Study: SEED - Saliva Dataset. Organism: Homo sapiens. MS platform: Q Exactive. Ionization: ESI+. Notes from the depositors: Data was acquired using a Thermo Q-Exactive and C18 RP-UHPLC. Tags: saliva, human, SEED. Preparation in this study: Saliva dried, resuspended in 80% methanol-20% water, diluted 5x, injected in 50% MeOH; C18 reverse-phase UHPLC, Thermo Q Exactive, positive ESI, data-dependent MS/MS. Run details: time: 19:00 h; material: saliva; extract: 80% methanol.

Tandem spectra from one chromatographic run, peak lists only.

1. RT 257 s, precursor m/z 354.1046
mz,intensity
91.9511,57
99.0438,97
123.0217,57
141.0546,65
247.9902,77
266.0011,126
354.1051,999

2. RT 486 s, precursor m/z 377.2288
mz,intensity
57.0703,999
73.9370,25
100.0756,137
156.1384,869

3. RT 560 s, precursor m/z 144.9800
mz,intensity
62.9294,179
103.9555,108
121.9662,999
144.9823,57
